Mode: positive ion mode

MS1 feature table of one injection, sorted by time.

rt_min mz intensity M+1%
15.25 596.606 9.3e1 -
15.25 498.509 7.2e1 -
15.26 588.560 9.1e1 -
15.26 494.474 6.8e1 -
15.26 549.519 5.3e1 -
15.26 657.614 3.4e1 -
15.26 675.651 3.3e1 -
15.26 500.518 2.4e1 -
15.26 568.579 7.6e1 -
15.26 243.896 6.2e1 -
15.26 145.961 5.9e1 -
15.26 652.666 5.2e1 -
15.26 535.516 5.0e1 -
15.27 534.504 9.8e1 -
15.27 581.594 5.5e1 -
15.28 574.533 9.6e1 -
15.28 526.539 8.3e1 -
15.28 620.613 8.2e1 -
15.28 664.684 4.8e1 -
15.28 558.503 4.6e1 -
15.28 567.558 3.8e1 -
15.29 580.583 9.4e1 -
15.29 636.636 7.3e1 -
15.29 157.003 3.0e1 -
15.29 740.679 1.5e1 -
15.30 540.551 9.9e1 -
15.30 492.450 4.6e1 -
15.30 692.678 3.5e1 -
15.30 684.623 2.7e1 -
15.30 629.576 2.6e1 -
15.31 554.561 9.8e1 -
15.31 539.547 7.1e1 -
15.31 345.245 5.3e1 -
15.31 372.115 5.3e1 -
15.31 587.537 3.4e1 -
15.31 520.495 9.7e1 -
15.31 519.486 2.5e1 -
15.31 154.973 2.0e1 -
15.32 565.568 7.4e1 -
15.32 551.541 7.3e1 -
15.32 688.679 4.3e1 -
15.32 114.019 3.6e1 -
15.32 507.461 3.1e1 -
15.33 594.603 1.0e2 -
15.33 554.573 1.0e2 -
15.33 100.013 7.4e1 -
15.33 579.590 5.8e1 -
15.33 692.698 4.1e1 -
15.33 514.532 3.8e1 -
15.33 521.483 3.8e1 -
15.33 668.649 3.7e1 -
15.33 158.972 2.3e1 -
15.34 506.488 6.9e1 -
15.34 676.675 6.1e1 -
15.34 589.562 4.5e1 -
15.34 100.957 1.9e1 -
15.34 113.964 1.4e1 -
15.35 662.662 7.0e1 -
15.35 621.627 5.6e1 -
15.35 101.009 4.2e1 -
15.35 413.262 2.3e1 -
15.35 113.971 2.2e1 -
15.35 713.683 2.1e1 -
15.35 103.953 1.8e1 -
15.36 482.474 6.3e1 -
15.36 157.008 1.5e1 -
15.37 568.580 9.1e1 -
15.37 636.650 8.6e1 -
15.37 672.656 5.8e1 -
15.37 712.652 2.7e1 -
15.37 618.601 9.0e1 -
15.37 549.530 6.5e1 -
15.37 117.962 2.0e1 -
15.37 154.981 2.0e1 -
15.38 582.586 8.3e1 -
15.38 480.453 5.3e1 -
15.38 674.669 5.1e1 -
15.38 663.665 5.0e1 -
15.38 511.507 4.6e1 -
15.38 680.717 4.2e1 -
15.39 624.637 9.0e1 -
15.39 512.529 8.2e1 -
15.39 532.485 7.2e1 -
15.39 629.612 4.1e1 -
15.39 137.973 2.6e1 -
15.39 714.697 2.5e1 -
15.40 142.993 4.5e1 -
15.40 101.511 4.5e1 -
15.40 454.439 2.5e1 -
15.40 703.665 1.8e1 -
15.40 503.422 1.4e1 -
15.41 138.982 4.5e1 -
15.41 504.454 4.3e1 -
15.41 468.465 3.7e1 -
15.41 317.294 3.4e1 -
15.41 399.333 1.4e1 -
15.42 634.626 1.0e2 -
15.42 610.623 8.9e1 -
15.42 510.498 1.1e2 -
15.42 506.472 6.8e1 -
15.42 646.643 6.3e1 -
15.42 649.654 5.9e1 -
15.42 146.981 3.6e1 -
15.42 758.740 1.3e1 -
15.43 648.652 8.6e1 -
15.43 628.583 6.0e1 -
15.43 527.253 5.1e1 -
15.43 686.656 4.9e1 -
15.43 631.601 4.6e1 -
15.43 699.677 2.0e1 -
15.44 541.560 5.8e1 -
15.44 383.284 5.5e1 -
15.44 506.247 3.3e1 -
15.44 698.665 3.2e1 -
15.44 365.117 3.2e1 -
15.45 508.491 1.0e2 -
15.45 616.581 8.5e1 -
15.45 567.561 7.4e1 -
15.45 186.984 6.6e1 -
15.45 619.611 5.7e1 -
15.45 626.559 3.1e1 -
15.46 471.323 3.1e1 -
15.46 541.198 1.5e1 -
15.46 599.402 1.4e1 -
15.47 596.607 1.0e2 -
15.47 520.494 8.7e1 -
15.47 466.454 2.9e1 -
15.48 618.604 1.1e2 -
15.48 662.654 7.8e1 -
15.48 555.575 7.4e1 -
15.48 506.264 7.1e1 -
15.48 628.594 6.4e1 -
15.48 617.579 5.6e1 -
15.48 528.551 4.9e1 -
15.48 595.226 1.8e1 -
15.48 149.938 1.5e1 -
15.49 532.500 7.4e1 -
15.49 572.531 7.0e1 -
15.49 546.505 7.0e1 -
15.49 537.537 6.4e1 -
15.49 521.490 4.2e1 -
15.49 157.003 1.6e1 -
15.50 634.635 9.4e1 -
15.50 650.652 8.6e1 -
15.50 603.575 4.8e1 -
15.50 569.591 4.7e1 -
15.51 141.986 1.2e2 -
15.51 334.315 9.1e1 -
15.51 438.406 1.8e1 -
15.52 646.623 8.3e1 -
15.52 447.250 5.7e1 -
15.52 165.999 4.8e1 -
15.52 740.691 2.1e1 -
15.52 517.457 2.0e1 -
15.53 630.604 8.4e1 -
15.53 482.470 6.0e1 -
15.53 649.657 5.3e1 -
15.53 549.508 5.1e1 -
15.53 115.968 4.7e1 -
15.53 509.491 4.7e1 -
15.53 144.988 8.0e1 -
15.53 567.574 7.9e1 -
15.53 607.611 6.5e1 -
15.53 676.673 6.2e1 -
15.53 146.988 3.3e1 -
15.53 101.509 3.2e1 -
15.53 114.019 2.6e1 -
15.53 505.482 1.4e1 -
15.54 182.970 9.5e1 -
15.54 145.960 5.7e1 -
15.54 720.730 3.4e1 -
15.55 508.498 9.8e1 -
15.55 662.670 9.0e1 -
15.55 579.571 8.5e1 -
15.55 525.533 6.7e1 -
15.56 632.620 1.0e2 -
15.56 658.636 6.2e1 -
15.56 678.685 6.1e1 -
15.56 686.676 5.9e1 -
15.56 313.230 1.1e1 -
15.57 560.522 9.6e1 -
15.57 672.646 5.6e1 -
15.57 496.303 5.1e1 -
15.57 645.626 4.3e1 -
15.57 100.960 2.5e1 -
15.58 634.639 1.1e2 -
15.58 577.561 8.2e1 -
15.58 527.245 7.4e1 -
15.58 494.479 6.9e1 -
15.58 656.625 6.2e1 -
15.58 115.972 3.6e1 -
15.58 611.640 3.6e1 -
15.58 713.692 2.0e1 -
15.59 603.565 5.7e1 -
15.59 518.473 5.0e1 -
15.59 504.455 4.7e1 -
15.59 545.494 2.6e1 -
15.59 646.633 1.1e2 -
15.59 692.692 5.8e1 35
15.59 484.501 5.0e1 -
15.59 673.680 3.9e1 -
15.60 582.597 1.1e2 -
15.60 510.505 1.1e2 -
15.60 660.650 8.4e1 -
15.60 384.352 8.3e1 -
15.60 650.669 8.2e1 -
15.60 339.349 7.1e1 -
15.60 589.555 6.9e1 -
15.61 520.493 8.6e1 -
15.61 581.587 7.5e1 -
15.61 575.544 6.3e1 -
15.61 702.688 4.8e1 -
15.61 507.284 2.1e1 -
15.62 632.613 1.1e2 -
15.62 521.504 5.2e1 -
15.62 640.705 3.0e1 -
15.62 595.216 2.0e1 -
15.63 663.646 4.8e1 -
15.63 561.520 4.6e1 -
15.63 587.532 3.8e1 -
15.63 136.027 2.3e1 -
15.64 591.576 7.7e1 -
15.64 617.601 5.4e1 -
15.64 497.486 4.5e1 -
15.64 537.524 8.2e1 -
15.64 563.544 7.1e1 -
15.64 511.508 4.5e1 -
15.65 523.506 5.9e1 -
15.65 186.984 5.4e1 -
15.65 115.969 3.6e1 -
15.66 165.997 2.8e1 -
15.66 722.761 2.3e1 -
15.67 648.649 1.2e2 -
15.67 616.587 1.0e2 -
15.67 656.605 7.6e1 -
15.67 521.474 3.1e1 -
15.67 427.304 2.6e1 -
15.68 522.511 1.2e2 -
15.68 602.574 1.1e2 -
15.68 553.555 8.8e1 -
15.68 496.492 8.4e1 -
15.68 595.605 7.4e1 -
15.68 690.685 6.9e1 -
15.68 642.603 6.6e1 -
15.68 470.447 2.1e1 -
15.68 355.278 1.9e1 -
15.69 544.489 5.0e1 -
15.69 103.959 2.1e1 -
15.69 510.507 1.1e2 -
15.69 664.672 8.6e1 -
15.69 676.676 7.4e1 -
15.69 732.750 2.6e1 -
15.69 440.426 2.0e1 -
15.70 481.460 2.3e1 -
15.71 644.615 9.2e1 -
15.71 569.586 6.8e1 -
15.71 549.516 5.6e1 -
15.71 100.014 4.9e1 -
15.71 311.255 2.3e1 -
15.72 184.990 1.1e2 -
15.72 625.633 6.0e1 -
15.72 631.595 5.9e1 -
15.72 684.646 4.6e1 -
15.72 158.976 3.4e1 -
15.72 507.476 3.1e1 -
15.72 528.231 2.3e1 -
15.72 138.985 1.9e1 -
15.72 772.743 1.3e1 -
15.73 596.615 1.1e2 -
15.73 676.687 8.3e1 -
15.73 365.110 3.5e1 -
15.73 115.959 2.4e1 -
15.74 522.502 1.1e2 -
15.74 534.511 1.1e2 -
15.74 143.966 1.0e2 -
15.74 674.660 8.9e1 -
15.74 500.533 3.6e1 -
15.74 695.701 3.5e1 -
15.75 526.536 1.1e2 -
15.75 660.649 9.4e1 -
15.75 630.601 9.3e1 -
15.75 581.582 8.6e1 -
15.75 624.632 1.1e2 -
15.75 111.523 9.0e1 -
15.75 591.569 8.9e1 -
15.75 621.606 7.0e1 -
15.75 518.466 5.0e1 -
15.75 601.552 4.2e1 -
15.76 338.354 1.1e2 -
15.76 607.604 6.9e1 -
15.76 523.503 5.4e1 -
15.76 243.893 3.6e1 -
15.76 641.577 3.4e1 -
15.76 413.276 3.4e1 -
15.76 471.328 2.8e1 -
15.77 574.536 1.1e2 -
15.77 527.240 8.7e1 -
15.77 553.399 6.9e1 -
15.77 680.705 6.3e1 -
15.77 722.726 4.4e1 -
15.77 472.467 2.3e1 -
15.77 488.158 1.7e1 -
15.78 650.669 1.1e2 -
15.78 534.499 9.8e1 -
15.78 589.558 7.4e1 -
15.78 572.537 6.9e1 -
15.78 692.693 6.4e1 -
15.78 675.670 5.5e1 -
15.79 581.590 1.0e2 -
15.79 498.496 8.1e1 -
15.79 686.664 5.9e1 -
15.79 541.554 5.6e1 -
15.79 514.541 3.4e1 -
15.80 563.537 8.2e1 -
15.80 619.605 7.6e1 -
15.80 532.492 7.2e1 -
15.80 700.666 4.7e1 -
15.80 223.996 4.6e1 -
15.80 365.110 4.5e1 -
15.80 729.685 2.0e1 -
15.80 149.936 1.8e1 -
15.80 616.584 1.1e2 -
15.80 144.989 8.1e1 -
15.80 690.695 7.4e1 -
15.80 506.476 6.0e1 -
15.80 112.519 5.9e1 -
15.80 559.486 2.9e1 -
15.81 644.616 9.0e1 -
15.81 565.564 8.8e1 -
15.81 647.633 6.4e1 -
15.81 470.477 4.5e1 -
15.81 713.693 2.6e1 -
15.81 399.282 2.0e1 -
15.82 659.631 5.4e1 -
15.82 186.987 5.3e1 -
15.82 509.483 5.0e1 -
15.82 100.012 3.3e1 -
15.82 503.430 1.7e1 -
15.82 487.323 1.6e1 -
15.83 494.476 6.5e1 -
15.83 571.485 1.6e1 -
15.83 440.436 1.3e1 -
15.84 526.542 1.2e2 -
15.84 646.635 1.1e2 -
15.84 662.660 1.0e2 58
15.84 688.683 7.1e1 -
15.84 710.683 3.4e1 -
15.85 694.722 4.6e1 -
15.85 705.689 3.5e1 -
15.85 707.714 2.9e1 -
15.85 724.674 2.6e1 -
15.85 556.458 1.9e1 -
15.86 567.572 9.7e1 -
15.86 660.648 9.5e1 -
15.86 583.611 5.1e1 -
15.86 447.262 4.9e1 -
15.86 427.319 3.4e1 -
15.86 136.027 2.2e1 -
15.87 510.510 1.0e2 -
15.87 672.652 7.4e1 -
15.87 575.537 7.0e1 -
15.87 642.597 6.4e1 -
15.87 677.655 4.6e1 -
15.87 629.584 4.6e1 -
15.87 701.681 3.7e1 -
15.88 555.570 7.3e1 -
15.88 570.584 6.4e1 -
15.88 661.634 5.7e1 -
15.88 720.751 3.7e1 -
15.88 142.994 2.5e1 -
15.88 165.991 1.9e1 -
15.89 607.612 8.6e1 -
15.89 113.018 4.5e1 -
15.89 698.658 3.8e1 -
15.90 686.671 5.6e1 -
15.91 673.645 5.3e1 -
15.91 521.491 4.3e1 -
15.91 628.595 9.6e1 -
15.91 565.564 9.4e1 -
15.91 621.609 8.1e1 -
15.91 652.661 7.8e1 -
15.91 143.963 6.6e1 -
15.91 665.690 5.7e1 -
15.91 447.253 3.5e1 -
15.92 494.469 7.7e1 -
15.92 702.685 6.6e1 -
15.92 572.527 6.0e1 -
15.92 631.600 5.9e1 -
15.92 528.567 5.0e1 -
15.93 630.609 1.1e2 -
15.93 577.566 8.5e1 -
15.93 551.540 7.7e1 -
15.93 732.735 3.7e1 -
15.94 617.585 8.1e1 -
15.94 575.546 6.5e1 -
15.94 338.343 5.5e1 -
15.94 669.608 2.9e1 -
15.95 602.569 1.2e2 -
15.95 588.562 1.1e2 -
15.95 638.654 1.0e2 -
